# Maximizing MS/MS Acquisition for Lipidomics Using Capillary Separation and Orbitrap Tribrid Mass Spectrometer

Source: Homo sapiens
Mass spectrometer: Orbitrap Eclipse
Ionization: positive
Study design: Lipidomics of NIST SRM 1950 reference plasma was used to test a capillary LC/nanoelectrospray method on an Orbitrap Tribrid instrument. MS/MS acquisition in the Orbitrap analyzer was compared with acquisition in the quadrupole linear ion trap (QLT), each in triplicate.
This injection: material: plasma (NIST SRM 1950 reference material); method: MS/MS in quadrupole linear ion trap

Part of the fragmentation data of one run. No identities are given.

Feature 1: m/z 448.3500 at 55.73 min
56.978:27 70.981:23 72.965:23 74.085:20 85.116:42 88.923:5 92.111:9 99.073:11 102.111:7 148.965:100 150.062:30 166.931:17 167.904:6 168.974:9 183.062:9 200.117:7 227.202:16 259.191:6 305.969:5 311.095:6 328.195:6 342.202:12 343.204:8 343.785:5 344.172:13 345.728:9 353.117:5 357.946:8 359.861:10 360.192:15 360.947:26 361.845:47 362.315:16 412.790:6 430.036:6 430.529:8

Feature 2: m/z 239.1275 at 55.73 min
44.922:30 55.010:7 56.971:34 58.989:5 69.066:7 70.938:9 73.059:33 81.014:8 83.044:9 85.090:11 88.951:31 91.111:61 94.998:19 96.967:9 105.074:20 109.009:11 111.120:4 119.085:7 120.976:4 122.977:13 127.064:5 132.957:8 137.006:8 148.987:12 150.978:5 161.102:6 163.036:5 165.009:7 175.145:6 176.945:4 179.104:6 183.127:9 193.004:6 197.071:5 211.177:8 221.094:100

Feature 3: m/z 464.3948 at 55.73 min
72.931:17 74.089:12 91.027:17 101.976:4 148.978:15 150.878:5 167.050:17 171.042:20 199.181:10 202.222:3 222.955:3 224.022:5 225.003:7 227.000:4 341.105:7 342.030:6 343.007:24 344.844:4 358.984:16 359.890:12 360.971:100 382.112:4 398.151:3 418.194:3 429.074:5 431.176:49 447.045:6 447.364:6

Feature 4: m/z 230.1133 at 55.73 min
43.910:10 56.899:23 57.965:10 68.929:21 70.007:12 73.016:5 82.995:23 85.063:12 86.121:15 88.068:15 89.030:10 97.036:11 98.059:17 100.025:100 101.034:88 105.931:5 108.028:12 109.012:18 110.005:15 113.095:24 114.013:28 127.027:8 141.995:12 152.071:21 156.021:39 170.045:17 174.097:8 183.901:29 184.229:19 187.970:9 194.034:8 195.237:6 202.175:45 211.914:7 212.263:11 213.062:13

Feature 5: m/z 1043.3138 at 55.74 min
85.949:7 137.133:5 189.052:5 292.132:7 356.279:6 356.812:18 373.063:9 384.770:73 400.090:5 400.778:18 426.779:21 427.126:8 441.910:12 458.885:6 467.951:8 468.669:7 469.015:24 483.911:20 491.844:7 500.743:6 511.033:44 516.767:6 520.908:5 522.945:7 524.922:7 525.893:36 526.994:5 552.906:100 553.321:9 558.119:8 562.889:8 583.771:7 585.027:40 593.702:10 698.958:5 935.626:6

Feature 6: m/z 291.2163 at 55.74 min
54.942:5 56.949:37 59.008:11 69.044:4 71.006:7 80.955:3 84.917:9 95.061:14 99.030:5 105.090:22 109.117:4 110.876:4 114.978:4 121.086:100 123.060:18 133.134:7 135.157:8 136.949:4 147.038:7 148.073:3 148.854:4 157.125:5 161.090:6 163.071:5 174.998:5 179.042:5 196.906:48 199.106:6 212.941:13 217.245:6 231.168:8 243.169:10 245.169:7 249.269:5 254.966:4 273.326:6

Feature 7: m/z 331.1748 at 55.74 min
55.066:9 56.950:14 66.970:4 69.057:5 71.074:13 73.031:7 81.092:17 83.042:5 85.088:12 91.101:10 92.040:8 95.106:13 97.042:6 98.983:100 107.983:6 109.094:6 117.144:7 120.995:4 123.083:9 145.149:4 149.065:7 160.921:5 163.079:5 174.951:6 176.946:15 221.956:4 226.102:4 229.140:9 237.808:4 241.246:7 241.886:3 257.170:8 261.040:3 271.047:19 288.988:5 313.157:18

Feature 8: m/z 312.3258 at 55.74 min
56.986:100 72.950:23 73.994:10 96.983:14 105.140:8 107.000:11 111.037:15 121.106:13 123.129:13 133.009:11 137.011:8 147.063:16 149.030:26 151.113:21 161.052:9 165.111:28 171.089:9 175.138:19 178.956:9 193.053:15 196.938:8 203.158:13 210.019:8 221.043:49 222.121:70 225.021:22 225.999:30 231.190:19 239.049:35 240.048:81 249.173:81 267.006:11 267.333:45 277.139:33 295.108:8 312.325:81

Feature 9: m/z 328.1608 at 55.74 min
57.073:4 91.020:4 97.002:4 99.054:100 125.005:4 129.097:5 171.018:3 174.967:7 176.869:4 187.071:4 220.932:7 222.085:18 225.059:7 226.073:9 239.027:8 239.944:22 269.074:3 283.145:4

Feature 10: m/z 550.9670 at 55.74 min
90.976:4 149.010:15 167.011:8 220.981:23 222.060:20 225.073:17 226.006:14 239.150:39 240.128:26 295.174:12 296.108:14 299.025:10 300.133:7 314.086:3 354.721:28 355.985:4 369.110:4 369.910:7 370.243:12 382.804:100 424.794:69 466.883:41 495.289:7 508.875:19

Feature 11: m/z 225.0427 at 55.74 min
54.945:100 69.003:3 72.960:20 83.039:52 100.042:6

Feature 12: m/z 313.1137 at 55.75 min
54.999:74 56.970:8 78.990:4 81.081:39 91.038:100 92.037:57 99.065:9 148.964:41 149.997:31 153.084:3 225.088:88

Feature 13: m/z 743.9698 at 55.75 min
86.072:9 184.070:100 185.146:12 217.015:10 228.134:8 287.167:14 396.721:7 414.765:30 429.653:6 430.683:32 439.858:8 456.764:17 457.652:26 471.551:9 497.927:7 498.867:10 499.817:39 505.503:9 511.057:13 513.747:16 514.142:7 514.717:37 517.659:10 526.875:8 540.913:28 541.881:41 552.739:6 556.798:7 577.104:13 578.005:7 580.760:7 582.172:22 621.938:7 622.765:16 623.585:7 623.922:36

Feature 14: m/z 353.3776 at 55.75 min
54.931:28 57.049:74 70.976:50 83.082:29 97.070:47 98.948:100 99.987:18 101.087:22 102.117:17 109.118:12 123.030:47 133.081:15 143.178:13 145.075:15 150.811:12 158.856:9 171.936:9 179.888:9 190.976:14 205.155:23 212.054:9 233.005:31 236.149:10 243.178:14 244.060:10 247.117:10 259.237:11 264.878:9 275.265:9 279.274:12 283.046:21 293.190:22 307.286:13 311.272:19 325.333:16 335.162:15

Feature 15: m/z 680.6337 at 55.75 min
125.110:9 193.149:6 209.150:6 312.322:14 312.670:6 342.144:6 386.803:6 388.406:5 388.708:7 399.475:6 402.906:11 403.245:8 403.808:11 435.483:8 444.668:7 472.493:11 472.918:13 487.907:16 494.897:6 495.220:25 495.554:22 512.524:6 513.213:7 514.933:46 515.712:6 529.812:29 548.974:13 551.216:65 551.584:35 556.924:33 563.537:8 607.472:100 662.413:25 663.033:6 663.535:52 664.042:5

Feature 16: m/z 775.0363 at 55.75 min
239.004:8 314.161:25 315.297:81 355.997:13 382.804:9 383.742:56 398.846:13 424.733:9 425.767:55 440.832:23 466.804:13 467.802:74 471.765:8 481.801:11 482.932:33 494.726:12 508.901:8 509.889:100 510.876:7 513.747:58 514.716:9 524.926:16 525.660:10 526.023:14 536.842:14 540.907:9 541.998:53 550.826:7 551.921:23 562.782:7 563.813:14 577.956:40 584.058:9 590.969:24 604.968:46 714.964:49

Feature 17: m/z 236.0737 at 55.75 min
55.958:9 56.919:46 57.956:12 59.027:6 73.991:4 77.032:8 94.962:38 97.126:4 104.046:10 105.042:9 133.127:5 135.113:5 140.964:54 158.932:5 161.944:4 174.018:5 179.074:20 180.182:32 190.964:4 218.215:6 219.085:100 219.813:4

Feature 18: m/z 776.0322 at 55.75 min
386.266:10 386.835:41 398.823:10 400.804:14 402.831:19 410.909:10 427.844:18 428.710:62 443.819:30 469.820:28 470.679:41 471.068:30 485.853:55 497.963:13 512.030:31 512.607:22 512.948:100 513.579:9 515.725:21 516.828:59 517.693:18 525.759:11 529.214:23 544.599:19 544.907:51 551.928:9 553.900:10 555.126:15 565.940:12 566.889:21 579.979:10 580.894:55 593.867:16 607.874:42 608.204:19 717.917:100

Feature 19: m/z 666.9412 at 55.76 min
81.002:6 109.106:7 135.094:8 147.053:8 149.116:8 161.122:11 175.132:6 203.112:5 219.191:4 233.200:5 243.269:4 247.302:8 257.169:6 259.094:5 287.233:7 369.351:100 388.746:8 403.854:4 414.914:4 417.240:4 431.972:4 457.759:6 458.479:7 458.849:13 472.774:4 473.158:4 473.571:4 473.902:10 500.930:19 514.773:7 516.061:9 529.825:10 540.829:4 542.920:30 582.600:5 624.870:35

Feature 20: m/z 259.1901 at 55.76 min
56.989:32 58.032:9 71.028:20 81.046:10 97.099:12 99.023:19 101.056:35 104.992:22 108.980:15 111.079:28 119.023:20 121.013:21 122.970:100 129.089:33 131.011:8 133.021:18 135.102:30 143.024:8 147.055:37 149.166:11 150.959:12 156.836:7 158.915:7 161.097:27 163.039:18 171.035:8 175.090:39 185.009:16 186.912:10 189.016:13 199.183:34 214.057:13 217.205:56 223.177:8 230.984:7 240.955:11

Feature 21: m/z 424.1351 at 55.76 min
54.961:6 56.894:8 84.002:5 88.921:3 99.013:100 102.110:6 122.960:4 133.121:7 141.993:7 177.178:3 239.207:4 274.202:3 346.422:3 352.019:5 353.699:55 354.298:13 367.746:7 368.234:5 372.254:4 381.285:4 381.792:9 395.755:5 406.379:8

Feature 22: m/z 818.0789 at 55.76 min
80.972:30 124.967:21 226.078:20 233.139:20 298.007:19 300.025:19 358.980:29 391.015:21 397.926:45 442.777:22 452.820:45 467.887:22 469.986:37 480.673:24 484.804:30 500.950:42 506.062:29 509.410:28 510.880:22 511.984:85 525.824:54 526.189:45 526.830:76 527.711:37 551.036:19 551.991:20 553.097:75 553.718:100 554.115:46 558.848:34 585.884:97 594.742:23 624.899:26 677.549:19 758.994:56 800.831:19

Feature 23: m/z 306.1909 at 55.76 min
44.935:4 54.892:13 55.961:3 57.040:9 69.015:6 73.050:11 74.034:6 82.911:4 83.922:7 85.020:4 88.047:31 92.972:5 95.015:3 99.040:100 100.046:5 112.990:4 117.952:4 121.067:5 125.012:3 129.037:4 143.139:7 147.923:4 150.082:3 163.945:4 169.074:3 201.221:3 206.233:5 218.082:8 245.866:4 246.220:6 260.090:4 263.997:15 270.152:4 270.745:4 271.708:3 288.230:13

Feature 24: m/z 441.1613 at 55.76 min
57.015:9 58.954:37 60.030:22 82.920:4 84.980:6 87.998:21 94.976:4 99.062:100 100.002:29 102.098:59 117.140:14 123.134:5 127.149:5 133.135:7 159.208:10 228.958:10 285.205:8 296.184:8 304.946:5 316.129:5 333.033:5 335.011:8 352.998:43 355.902:9 356.970:10 357.952:50 359.383:9 370.909:7 372.027:72 382.423:12 385.021:13 399.736:43 400.270:5 403.946:8 407.411:7 424.343:16

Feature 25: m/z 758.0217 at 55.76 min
86.075:4 91.061:7 149.006:9 166.958:9 184.116:100 184.857:4 221.099:7 225.005:5 239.072:10 281.040:7 299.051:49 344.993:11 355.002:16 356.741:14 359.039:23 373.125:4 384.710:21 400.789:3 414.989:12 426.674:15 429.073:13 441.882:7 442.661:5 468.785:13 483.723:6 495.968:4 503.205:7 510.865:19 525.878:8 526.884:3 537.814:4 553.041:27 557.734:3 579.955:5 584.941:5

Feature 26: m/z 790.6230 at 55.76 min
184.093:100 185.094:28 185.852:5

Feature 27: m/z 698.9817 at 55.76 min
91.049:13 148.876:52 150.025:11 167.054:32 167.968:11 220.927:50 221.264:16 221.867:19 222.209:19 225.061:100 226.007:37 227.054:11 239.032:93 239.998:53 281.163:15 295.127:38 296.128:52 299.105:84 300.155:51 313.008:18 354.921:10 369.042:31 370.179:29 398.828:11 430.685:23 445.849:16 472.974:13 514.802:29 515.203:18 528.904:10 529.652:13 547.206:16 554.906:10 556.951:60 588.964:20 634.977:58

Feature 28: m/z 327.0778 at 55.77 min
56.942:6 73.018:7 98.991:16 221.110:81 224.989:30 227.244:3 238.283:6 239.055:100 310.074:3

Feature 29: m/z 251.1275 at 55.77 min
56.934:16 58.957:100 81.017:3 95.082:10 99.010:21 109.081:4 117.133:3 120.027:11 121.106:5 148.961:25 153.041:5 175.087:4 177.016:5 191.130:5 195.173:4 209.049:5 215.098:3 233.081:11

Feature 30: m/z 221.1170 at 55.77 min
42.941:3 57.069:7 58.029:3 73.012:100 74.033:59 74.911:7 87.006:6 88.097:7 91.030:98 92.097:58 95.954:4 106.069:4 110.063:3 134.097:5 138.029:9 145.067:3 151.975:6 162.032:11 166.067:7 180.038:16 194.128:3 204.170:5 207.846:4
